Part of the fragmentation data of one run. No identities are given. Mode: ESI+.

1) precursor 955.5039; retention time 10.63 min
953.684	51
928.989	25
926.589	22
781.100	21
747.474	23
672.871	22
667.425	22
649.398	23
609.404	24
580.805	21
570.867	25
540.909	27
522.624	21
509.343	22
443.224	22
430.914	24
366.153	23
294.928	21
243.136	26
242.932	26
226.949	100
158.965	37

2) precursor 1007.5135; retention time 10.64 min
1003.690	3
957.318	3
943.631	3
942.599	5
941.709	3
941.606	26
940.597	66
940.415	3
940.105	3
939.836	4
939.595	100
788.544	3
766.766	3
656.380	3
397.241	3
363.932	3
362.930	3
303.119	3
280.901	3
242.938	3
226.954	6
182.057	3

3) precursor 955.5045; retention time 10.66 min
953.673	100
899.595	81
894.609	62
887.765	73
770.838	61
634.863	62
612.730	62
583.907	91
575.431	61
502.230	67
443.882	61
443.215	66
442.872	80
423.258	62
361.192	69
360.882	67
350.135	67
333.119	64
317.140	59
241.070	70
228.000	59
226.949	75

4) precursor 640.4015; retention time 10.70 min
637.955	65
637.551	77
634.875	56
605.849	65
590.477	63
550.449	57
507.141	80
505.891	59
498.919	64
483.521	52
455.897	61
417.327	65
404.982	61
371.163	72
369.195	64
362.924	65
353.855	79
337.713	63
330.228	63
327.042	85
272.191	55
226.949	100

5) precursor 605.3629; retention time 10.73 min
603.504	31
603.418	89
602.532	29
549.329	56
545.388	39
494.277	54
493.273	83
452.287	31
436.322	31
433.255	32
417.237	31
404.913	46
381.156	42
322.143	28
305.876	29
267.135	27
226.957	56
225.076	100
207.065	41
197.085	49
191.038	28
179.070	46

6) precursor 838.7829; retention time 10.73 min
771.907	7
770.857	13
702.861	23
667.189	9
634.878	20
605.389	12
567.293	7
566.887	37
533.386	7
512.768	7
498.897	23
498.363	7
429.951	8
362.929	24
332.819	7
294.963	7
279.090	7
226.954	100
158.965	10
142.944	9
132.980	7
56.051	9

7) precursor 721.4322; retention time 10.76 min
719.812	27
719.484	100
718.817	25
717.990	23
686.440	24
675.175	25
657.533	23
641.863	23
607.361	32
514.878	23
505.420	22
495.285	25
438.518	22
430.920	22
327.232	21
303.951	28
301.233	27
242.290	22
226.952	69
222.097	27
218.920	26
189.163	21

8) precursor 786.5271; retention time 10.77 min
784.563	50
781.840	39
740.779	35
730.532	46
729.525	69
721.486	100
651.872	35
646.832	39
515.818	35
472.896	37
425.353	34
417.265	35
390.286	37
362.923	36
353.161	52
306.902	65
297.096	41
294.940	58
249.100	35
226.949	98
207.102	36
158.965	42

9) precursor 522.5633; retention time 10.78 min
520.579	59
520.404	100
520.354	36
513.538	41
512.050	37
456.840	39
388.855	49
371.174	39
330.871	40
271.327	40
270.311	49
270.265	35
266.331	53
225.198	41
225.073	41
203.089	41
193.087	39
190.936	36
184.891	69
182.904	52
155.185	42
137.136	42

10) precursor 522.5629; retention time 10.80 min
520.575	45
519.374	48
517.600	45
511.690	39
505.380	38
490.318	48
485.359	46
478.526	37
430.925	44
348.825	38
323.928	39
320.868	43
292.227	43
284.293	43
271.313	68
270.316	100
225.073	39
184.889	61
158.969	41
144.085	43
143.904	40
125.935	36

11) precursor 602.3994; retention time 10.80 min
600.421	23
546.385	10
545.381	54
494.275	8
493.276	20
434.259	9
433.255	48
321.132	24
304.168	7
281.142	7
226.952	14
226.080	8
225.076	100
208.069	10
207.064	42
189.057	35
179.073	24
162.064	12
161.061	22
151.075	9
133.064	8
107.091	8

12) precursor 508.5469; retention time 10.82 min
506.354	55
505.350	100
490.529	27
488.754	24
488.279	20
474.290	22
446.372	23
442.139	22
439.153	25
438.943	24
414.777	20
394.939	21
375.052	21
373.153	22
372.167	26
371.128	22
364.266	21
326.897	22
285.808	19
256.268	35
240.272	22
226.952	42

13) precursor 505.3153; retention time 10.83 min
503.522	64
503.378	57
503.341	59
503.304	38
502.353	61
459.258	36
439.139	35
435.174	39
388.846	40
372.163	33
371.157	100
321.866	62
320.860	38
315.137	41
302.214	36
301.174	33
281.106	49
280.297	34
276.148	55
252.876	46
226.956	39
184.888	59

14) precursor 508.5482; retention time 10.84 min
506.400	49
506.350	54
505.519	40
505.347	56
468.962	43
456.870	42
451.052	39
441.295	42
430.919	42
380.007	44
374.891	73
371.168	100
349.294	54
311.306	46
294.942	42
264.127	41
262.116	47
257.266	45
256.295	50
226.950	62
207.784	48
158.967	48

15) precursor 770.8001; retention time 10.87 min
768.736	8
712.492	9
702.871	12
661.536	9
652.466	8
634.877	8
605.388	19
575.408	8
566.891	34
498.900	45
433.271	7
431.914	13
430.916	39
428.941	9
422.044	7
421.248	10
403.909	8
362.928	34
334.176	7
286.149	7
226.952	100
158.962	39

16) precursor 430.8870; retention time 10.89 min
429.377	8
429.270	6
429.197	6
428.310	5
362.925	8
320.867	8
318.858	5
296.893	6
295.085	5
294.941	6
294.323	5
250.276	6
227.951	5
227.003	7
226.953	100
184.890	8
182.898	5
165.130	5
159.974	6
158.992	6
158.966	19
51.045	6

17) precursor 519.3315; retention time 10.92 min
517.385	56
517.353	37
516.505	53
496.808	37
465.734	35
452.277	36
449.965	37
434.373	41
408.232	41
407.240	80
361.714	35
311.807	40
293.306	36
270.316	100
249.178	41
247.012	42
217.926	41
184.812	48
153.063	42
151.097	41
102.054	36
87.949	39

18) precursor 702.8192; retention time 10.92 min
700.815	9
700.576	10
700.476	40
699.475	14
670.479	10
589.351	8
588.350	9
564.521	8
529.334	9
528.332	10
498.906	10
489.322	9
430.913	100
362.926	21
357.141	14
320.144	19
302.138	20
256.133	10
228.141	8
226.952	80
219.114	8
158.965	17

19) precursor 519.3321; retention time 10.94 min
517.378	15
491.218	15
488.834	17
473.996	15
464.533	15
463.059	18
435.399	15
407.238	100
390.043	15
362.946	15
351.175	25
347.200	17
295.118	21
284.827	15
271.318	14
226.954	34
122.059	17

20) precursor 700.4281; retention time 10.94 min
661.459	18
642.450	25
641.457	25
640.446	54
588.349	40
566.888	43
528.328	90
498.903	25
476.222	26
431.923	30
430.915	75
416.212	48
362.931	71
322.165	25
321.152	41
320.151	97
302.143	32
274.144	54
256.135	63
230.123	31
226.954	100
158.964	47

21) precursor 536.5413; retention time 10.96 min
534.313	83
534.279	56
533.835	55
533.534	55
530.949	58
520.567	60
495.595	68
485.803	56
440.493	57
430.926	56
354.848	69
326.342	61
284.296	91
282.311	55
270.319	74
265.955	61
243.944	56
242.300	81
226.953	100
200.942	55
142.939	57
135.079	56

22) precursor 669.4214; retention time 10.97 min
667.414	25
667.349	16
667.006	14
666.444	21
634.892	25
605.396	32
601.419	20
600.360	17
566.883	15
519.376	15
498.900	31
430.917	23
389.878	15
363.930	18
362.923	42
311.292	24
309.276	16
294.942	16
283.263	24
243.289	15
226.951	100
158.968	20

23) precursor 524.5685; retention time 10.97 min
522.867	2
522.599	100
522.377	8
521.374	12
518.997	2
481.520	3
480.518	3
271.319	2
270.321	3
252.883	2
184.892	3

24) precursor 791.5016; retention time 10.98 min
789.551	100
788.576	8
788.525	13
787.525	18
731.526	11
730.538	14
729.524	16
679.446	9
677.415	15
618.400	8
617.402	8
567.302	9
394.166	10
388.856	10
362.928	10
298.102	9
297.102	15
279.086	38
261.076	15
233.081	11
226.954	20
207.099	13

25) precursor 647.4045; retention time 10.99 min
645.492	74
644.610	35
615.408	30
612.435	31
611.935	30
588.413	31
585.559	31
535.326	50
508.136	35
498.904	40
447.904	33
446.885	35
446.818	30
368.793	31
357.138	37
329.248	34
242.935	35
226.953	100
184.893	30
182.896	29
158.962	34
153.051	31

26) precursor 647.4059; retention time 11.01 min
645.500	27
611.947	23
611.433	37
594.327	24
536.323	38
535.319	100
517.318	21
505.031	24
464.520	24
430.918	37
423.196	41
423.008	23
405.184	28
388.844	33
363.192	23
362.939	21
307.182	22
279.931	23
226.952	96
203.165	22
158.964	34
135.065	27

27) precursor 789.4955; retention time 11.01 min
787.524	100
786.511	80
730.541	33
729.534	79
727.477	30
678.415	50
677.423	30
666.450	32
617.401	41
614.364	32
565.296	24
505.279	31
430.904	25
378.901	25
346.163	50
300.161	40
297.103	57
279.087	89
233.086	53
226.954	36
189.092	25
158.960	23

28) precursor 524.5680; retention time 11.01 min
522.596	100
480.512	4
388.843	3
270.318	5

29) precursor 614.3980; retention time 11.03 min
612.552	26
611.929	55
611.422	100
611.175	20
593.474	22
579.852	19
577.893	21
524.844	19
503.323	36
502.315	69
446.254	20
391.193	36
390.189	44
375.273	24
372.182	53
368.262	19
351.254	20
226.950	50
206.147	20
161.099	26
159.970	20
158.966	26

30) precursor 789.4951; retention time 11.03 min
787.537	89
786.583	100
786.517	40
785.842	29
729.530	68
727.521	24
726.482	33
677.436	39
674.468	23
651.846	32
617.400	70
362.218	23
318.168	31
300.160	39
297.104	48
279.087	94
251.093	53
235.138	21
233.084	56
226.949	46
215.074	30
207.106	24

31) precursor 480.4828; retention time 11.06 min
478.513	48
478.365	45
477.382	44
475.544	43
468.897	43
459.178	40
455.136	45
447.049	47
444.314	47
442.309	41
438.502	40
428.178	54
341.987	45
330.126	52
328.108	40
313.987	44
262.171	40
257.263	55
256.262	100
243.938	43
226.945	43
212.240	62

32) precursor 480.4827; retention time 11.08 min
477.973	15
477.382	15
476.030	15
457.290	15
425.168	14
416.960	15
371.153	16
357.137	15
351.399	16
342.170	14
328.363	15
326.358	14
314.086	14
285.314	15
284.299	27
257.274	20
256.304	17
256.264	100
241.269	16
228.231	27
226.956	21
218.931	22

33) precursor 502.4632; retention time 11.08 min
500.516	43
500.350	36
499.373	40
463.185	36
462.968	35
439.244	34
438.168	32
416.513	35
388.903	33
388.876	69
362.923	47
325.862	41
320.868	52
320.741	44
318.888	49
243.947	32
228.956	41
227.963	40
226.949	100
185.890	35
184.891	66
159.962	33

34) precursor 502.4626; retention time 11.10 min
500.521	70
500.346	28
500.250	27
499.357	40
498.047	34
467.299	35
465.361	27
439.194	44
437.231	37
437.173	29
429.422	27
363.935	25
320.864	39
273.166	29
264.975	26
228.963	35
226.954	100
199.115	29
191.935	31
191.120	29
184.895	35
158.963	65

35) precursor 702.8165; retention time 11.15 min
700.475	47
671.984	10
669.963	10
669.466	20
640.461	13
634.877	15
591.386	14
588.358	24
566.896	8
515.855	10
498.905	22
430.914	82
366.401	8
362.928	28
320.157	18
294.942	11
292.156	10
274.154	9
256.137	15
227.959	13
226.952	100
158.966	40

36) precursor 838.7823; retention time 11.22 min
782.593	8
775.000	7
770.860	13
703.873	10
702.862	35
634.875	13
567.882	11
566.886	39
530.834	8
524.812	8
523.859	8
500.903	8
498.898	13
430.914	15
362.928	42
354.881	8
306.754	8
294.937	11
227.954	7
226.953	100
158.964	17
122.949	8

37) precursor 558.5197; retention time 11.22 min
556.541	46
555.852	66
555.427	62
555.334	59
524.365	52
488.883	45
434.312	62
424.915	44
423.955	56
420.795	45
405.964	62
362.912	44
358.957	55
354.892	46
317.130	54
243.124	48
226.952	100
224.113	43
216.926	53
185.888	43
158.959	53
90.976	45

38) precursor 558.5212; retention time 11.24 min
556.554	36
556.432	32
555.845	37
555.431	62
555.349	52
532.802	37
526.335	30
500.297	34
430.950	30
425.140	33
354.888	31
353.098	40
352.896	31
333.963	37
286.906	38
285.873	44
270.973	30
231.932	30
226.950	100
207.134	44
202.035	32
158.967	43

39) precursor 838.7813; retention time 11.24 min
756.532	6
702.865	28
700.790	6
634.863	16
567.975	7
566.890	40
559.544	8
498.997	7
498.908	16
430.914	32
404.177	6
378.824	6
362.930	16
294.943	6
242.916	6
228.949	6
227.955	6
226.954	100
216.930	7
158.963	27
129.986	7
100.071	7

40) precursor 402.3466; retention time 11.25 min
400.230	28
399.235	29
386.357	26
340.384	38
340.358	30
333.952	32
302.142	35
283.257	26
255.167	33
227.273	29
218.111	43
175.957	28
150.094	100
148.076	32
136.110	26
134.090	29
105.071	29
103.054	35

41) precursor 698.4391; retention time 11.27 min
696.655	13
695.999	14
695.607	10
687.488	11
636.882	12
634.363	10
633.376	11
591.395	12
566.896	33
498.886	19
448.494	13
430.912	62
362.927	15
312.290	12
311.334	10
311.285	13
294.939	12
294.764	12
274.154	15
226.952	100
219.141	10
158.965	24

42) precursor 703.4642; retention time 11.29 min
701.564	10
701.481	14
700.462	19
699.480	17
593.389	20
592.388	39
591.385	100
566.891	17
529.326	11
500.906	11
498.902	18
480.260	15
479.260	43
462.253	13
431.924	18
430.913	75
367.140	21
362.928	40
275.133	10
227.958	22
226.953	95
158.964	28

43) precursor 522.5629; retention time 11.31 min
520.581	25
520.551	39
520.440	51
520.374	30
520.293	22
519.347	30
507.073	21
485.351	20
482.314	32
457.422	20
444.939	20
373.193	26
353.667	29
348.859	21
345.799	20
320.866	45
299.357	27
271.318	30
270.316	100
184.888	24
125.133	21
90.978	22

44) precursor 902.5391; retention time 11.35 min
900.573	20
899.592	19
770.832	22
702.866	27
634.877	30
598.863	12
566.884	12
498.896	41
494.578	13
494.328	12
452.520	15
430.911	18
370.175	18
369.382	12
362.926	20
349.127	14
331.122	20
285.116	18
242.932	12
226.952	100
222.979	12
219.878	12

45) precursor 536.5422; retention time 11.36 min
534.605	99
534.347	100
533.834	87
533.428	66
512.339	53
495.559	86
495.515	50
494.524	48
492.550	47
470.331	59
426.800	46
340.357	77
336.931	70
285.822	58
285.302	79
284.296	47
265.961	51
265.258	49
226.950	87
215.854	47
190.933	58
111.134	52

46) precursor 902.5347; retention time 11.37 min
900.576	18
900.555	12
899.683	12
899.625	14
847.576	14
770.847	26
702.864	21
668.392	10
634.881	18
566.885	21
498.907	22
452.510	10
436.317	10
430.915	22
406.184	13
394.276	10
363.929	13
362.927	29
350.128	13
349.133	12
226.952	100
158.963	15

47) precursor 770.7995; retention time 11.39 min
724.899	12
706.518	13
705.518	14
704.517	50
703.505	58
699.012	13
634.879	37
591.391	19
566.886	26
507.146	13
499.916	12
498.900	50
490.244	11
482.694	11
430.913	47
363.926	11
362.927	29
341.380	11
293.137	13
227.954	19
226.953	100
158.966	40

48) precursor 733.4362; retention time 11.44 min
702.859	39
698.982	56
698.481	35
669.446	22
621.360	53
566.897	29
561.353	25
498.904	25
494.570	24
467.174	20
461.304	20
431.921	25
430.916	57
362.935	67
352.900	20
279.095	30
226.953	100
208.101	20
207.102	23
205.090	25
196.889	20
158.966	21

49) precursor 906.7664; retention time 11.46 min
903.601	13
902.573	10
838.827	9
805.839	8
770.846	21
702.867	9
702.838	14
634.887	32
567.892	10
566.892	18
498.975	8
498.908	9
430.911	16
389.205	9
362.926	10
349.131	20
322.139	8
286.121	9
243.959	9
228.955	9
226.951	100
213.012	8

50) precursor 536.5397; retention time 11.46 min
533.550	69
533.338	69
521.465	69
506.566	71
504.298	87
493.553	82
401.939	77
399.366	73
353.816	79
352.800	86
351.884	100
336.935	87
289.786	71
284.298	86
283.284	68
282.328	84
280.267	74
268.965	82
268.305	89
237.227	77
177.868	92
161.018	82

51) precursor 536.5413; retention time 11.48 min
534.574	59
534.384	67
533.445	40
533.311	41
506.557	40
503.324	48
490.511	51
483.543	41
473.000	44
454.969	43
411.253	40
400.946	41
371.181	41
362.925	77
343.132	41
336.918	80
284.300	70
269.076	42
240.290	40
226.954	100
204.077	49
90.978	41

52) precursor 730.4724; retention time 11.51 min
728.515	30
728.041	31
727.589	38
726.596	28
685.447	25
674.470	28
673.465	77
621.354	38
561.347	29
430.916	37
362.927	28
353.159	32
297.093	37
279.084	100
243.060	25
235.097	34
233.081	45
226.953	36
217.083	25
207.104	33
187.076	42
158.970	27

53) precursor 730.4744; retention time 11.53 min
728.520	16
728.007	18
686.436	23
674.471	40
673.465	71
621.364	39
618.411	25
562.338	18
561.342	27
505.278	20
430.912	21
362.929	27
297.101	32
280.093	24
279.089	100
261.080	28
249.113	17
235.097	19
226.952	42
207.101	19
193.087	16
158.967	28

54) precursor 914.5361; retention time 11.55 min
912.565	57
911.568	82
857.614	93
855.577	74
854.572	78
805.500	70
651.022	53
624.760	52
502.315	77
449.928	57
445.263	56
430.925	68
418.193	100
373.203	52
354.172	79
333.093	64
314.188	49
287.092	51
268.965	56
226.954	95
158.963	86
146.113	57

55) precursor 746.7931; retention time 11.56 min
743.544	35
710.383	34
709.389	74
706.401	27
702.845	35
695.342	26
688.523	30
637.409	29
636.409	26
576.399	25
495.293	38
494.558	44
466.495	33
388.837	25
378.907	27
306.205	27
268.959	29
243.944	24
227.944	27
226.952	100
199.154	24
159.977	27

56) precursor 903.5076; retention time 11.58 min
901.771	11
771.849	13
770.846	16
702.856	31
675.432	11
634.875	48
625.262	48
606.241	12
581.269	13
565.235	17
538.256	53
537.246	23
521.261	13
498.899	16
474.333	16
434.957	11
430.905	19
362.928	34
318.172	16
294.941	15
226.952	100
158.968	31

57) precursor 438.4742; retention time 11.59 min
436.171	19
436.051	23
425.694	26
392.207	19
373.166	19
372.172	19
371.220	19
371.165	100
320.225	23
303.285	23
303.122	25
302.959	19
301.205	27
300.915	32
288.335	21
286.762	18
260.890	22
249.191	18
244.012	29
226.952	22
190.969	24
190.889	21

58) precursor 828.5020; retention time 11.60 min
825.646	90
806.829	61
763.505	53
728.255	53
719.447	52
702.888	56
624.864	52
562.911	51
560.124	51
498.882	49
461.005	56
430.906	100
395.153	54
353.087	63
346.206	48
343.151	63
328.162	51
307.082	59
302.900	53
244.927	52
226.954	70
146.121	63

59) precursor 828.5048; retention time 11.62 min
826.763	30
825.647	43
770.544	64
769.541	42
768.529	48
720.469	42
719.461	59
716.429	40
659.452	26
656.418	38
598.389	27
546.299	43
545.291	28
420.885	42
374.159	43
352.174	26
346.159	36
334.170	32
330.169	43
285.109	30
226.951	100
217.920	26

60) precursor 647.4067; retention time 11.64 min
624.057	10
593.782	12
592.385	14
591.388	21
588.442	14
536.323	35
535.322	100
519.543	11
475.299	15
462.258	13
447.912	13
434.277	12
424.203	11
423.199	51
407.197	14
363.181	10
362.920	15
229.074	19
226.951	23
211.059	31
193.051	17
149.059	18

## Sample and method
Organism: Cyanobacteria
MS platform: maXis
Preparation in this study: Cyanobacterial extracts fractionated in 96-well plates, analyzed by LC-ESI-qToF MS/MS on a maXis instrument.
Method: LC-ESI-qToF MS/MS, maXis
Dataset: Cyanobacteria
